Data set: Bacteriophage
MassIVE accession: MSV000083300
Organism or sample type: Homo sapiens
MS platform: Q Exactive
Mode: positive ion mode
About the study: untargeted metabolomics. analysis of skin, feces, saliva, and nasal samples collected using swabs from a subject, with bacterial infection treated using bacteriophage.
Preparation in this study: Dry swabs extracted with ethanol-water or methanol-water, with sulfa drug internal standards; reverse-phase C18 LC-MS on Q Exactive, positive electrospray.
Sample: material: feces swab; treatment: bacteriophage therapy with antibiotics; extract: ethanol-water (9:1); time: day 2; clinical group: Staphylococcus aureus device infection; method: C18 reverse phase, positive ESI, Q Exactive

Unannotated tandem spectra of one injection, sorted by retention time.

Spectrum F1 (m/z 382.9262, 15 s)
m/z         Relative %
203.0377    100
263.0617    100
173.0297    85
143.0191    78
161.0295    48
203.0542    39
155.0190    38
233.0507    35
185.0296    26
275.0605    19
191.0404    19
372.9450    19
149.0598    18
258.9641    17
268.9604    16
215.0407    15
221.0503    12
95.0606     8

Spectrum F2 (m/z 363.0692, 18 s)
m/z         Relative %
363.0681    100
261.0306    32
273.0314    17
269.0366    14
243.0201    13
257.0361    12
241.0050    6
255.0195    6
287.0489    6
275.0491    5
233.0360    5
184.0142    5
219.0196    4
189.0096    4
229.0049    4
242.9961    4
215.0236    4
273.1448    3

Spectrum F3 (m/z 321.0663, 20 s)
m/z         Relative %
219.0354    100
201.0245    63
231.0353    23
213.0246    20
249.0459    10
173.0297    8
155.0189    6

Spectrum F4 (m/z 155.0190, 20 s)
m/z         Relative %
131.0191    100
119.0191    36
155.0191    27
149.0297    16
113.0084    15
101.0085    10
132.0193    8
133.0346    7
145.0347    5
137.0297    5
100.0245    4
147.0503    4

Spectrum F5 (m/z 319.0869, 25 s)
m/z         Relative %
217.0560    100
199.0452    65
229.0560    24
211.0452    18
173.0658    12
247.0666    11
175.0454    6
173.0296    5
155.0191    5
240.0724    4

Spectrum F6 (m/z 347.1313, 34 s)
m/z         Relative %
347.1312    100
215.0592    12
218.2083    6
220.0528    6
186.1115    5
173.2091    5
55.9222     4

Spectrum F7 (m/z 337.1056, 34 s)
m/z         Relative %
337.1046    100
319.1353    12
261.1305    9
131.0010    8
236.2510    7

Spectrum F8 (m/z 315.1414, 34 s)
m/z         Relative %
315.1419    100
297.1318    8
241.1042    6
149.0602    5
257.0991    5
247.0041    4
70.0655     4
136.8350    4
83.9145     3

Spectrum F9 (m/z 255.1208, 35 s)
m/z         Relative %
255.1208    100
196.1158    5
237.0772    5
191.1176    4
148.1118    4
70.0656     4
137.0595    4
84.0809     3
232.9256    3
223.1070    3
114.0914    3
72.0810     3
129.1648    2

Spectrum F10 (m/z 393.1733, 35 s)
m/z         Relative %
105.0699    100
303.1707    44
305.3491    23
182.0872    21
295.7057    20
59.0546     17
57.0231     15

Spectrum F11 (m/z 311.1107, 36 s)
m/z         Relative %
311.1113    100
252.0634    62
224.0684    43
293.1025    17
70.0654     9
185.0413    8
237.0193    7
149.0210    6
220.0980    5
223.8551    5
190.0605    5
79.9748     4

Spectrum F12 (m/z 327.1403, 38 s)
m/z         Relative %
327.1423    100
268.0369    16
70.0656     11
309.1318    10
112.0870    7
167.8312    7
90.1043     6
69.0514     6

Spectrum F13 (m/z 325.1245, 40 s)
m/z         Relative %
325.1265    100
282.8918    6
83.0600     6

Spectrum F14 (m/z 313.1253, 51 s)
m/z         Relative %
313.1255    100
151.0388    15
160.0522    10
267.0504    9
215.0589    9
289.7281    8
273.1547    8
98.9619     7
89.0048     7
57.9399     6

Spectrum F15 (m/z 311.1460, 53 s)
m/z         Relative %
311.1472    100
181.0835    14
252.0633    13
283.0490    12
224.0667    10
70.0655     9
265.0378    8
293.1335    7
240.8604    6
112.0868    6
263.9154    6

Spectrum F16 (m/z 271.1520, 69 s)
m/z         Relative %
271.1518    100
151.0387    13
84.9597     12
253.0425    9
123.1181    6
189.8866    6
73.0289     6
160.1279    6
50.9635     5

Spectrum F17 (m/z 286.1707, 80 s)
m/z         Relative %
286.1707    100
244.9732    10
268.1574    6
51.0376     4

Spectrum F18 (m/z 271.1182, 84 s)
m/z         Relative %
271.1185    100
84.9599     77
102.9703    15
151.0392    6
228.1130    6
125.0599    5
120.9806    4

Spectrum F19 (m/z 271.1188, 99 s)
m/z         Relative %
271.1198    100
84.9598     17
228.1142    5
243.0179    4
261.0287    3
156.0112    3
102.9703    2
124.1028    2
172.9854    2
117.0688    2
56.9652     2

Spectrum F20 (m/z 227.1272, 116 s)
m/z         Relative %
227.1259    100
85.0649     46
167.0702    44
209.1170    40
191.1069    35
149.0962    33
167.1066    32
163.1119    18
178.0627    17
209.0818    16
131.0855    16
139.0752    11
125.0596    10
107.0855    10
145.1015    9
121.1015    9
195.0649    9
181.0857    9

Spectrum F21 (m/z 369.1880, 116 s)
m/z         Relative %
369.1893    100
201.2368    4
66.9180     3
51.0088     3

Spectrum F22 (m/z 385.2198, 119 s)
m/z         Relative %
385.2238    100
378.7650    8

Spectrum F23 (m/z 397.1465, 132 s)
m/z         Relative %
235.0944    100
234.0860    56
243.0549    50
112.0870    47
69.0704     45
223.2654    34
205.0483    34
54.9424     28

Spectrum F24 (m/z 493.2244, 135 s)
m/z         Relative %
493.2276    100
205.0464    21
419.1901    6
56.9458     4

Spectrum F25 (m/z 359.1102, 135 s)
m/z         Relative %
359.1100    100
162.0283    15
53.0190     5

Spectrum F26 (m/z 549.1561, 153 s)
m/z         Relative %
481.2632    100
549.1566    55
205.0815    13
140.9743    6
213.2133    6

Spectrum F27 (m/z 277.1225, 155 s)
m/z         Relative %
277.1261    100
259.1126    25
249.0910    19
231.1172    9
262.0991    9
249.1278    7
95.0856     6
231.1384    5
119.0853    5
191.1067    5
107.0491    5
105.0697    5
109.0647    5
187.0753    4
149.1327    4
95.0495     4
259.1698    4
219.0996    4

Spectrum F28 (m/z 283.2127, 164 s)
m/z         Relative %
70.0654     100
112.0869    67
283.2130    18

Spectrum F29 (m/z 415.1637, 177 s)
m/z         Relative %
245.0698    100
263.0804    61
415.1637    36
227.0590    26
89.0598     7

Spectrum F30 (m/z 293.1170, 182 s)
m/z         Relative %
275.1064    100
251.1067    72
293.1141    71
211.0754    24
257.0963    24
275.1997    14
233.0960    13
247.1121    9
95.0493     9
123.0804    8
265.1221    7
125.0595    7
125.0959    7
149.0963    7
107.0856    7
81.0700     7
69.0702     7
93.0700     7
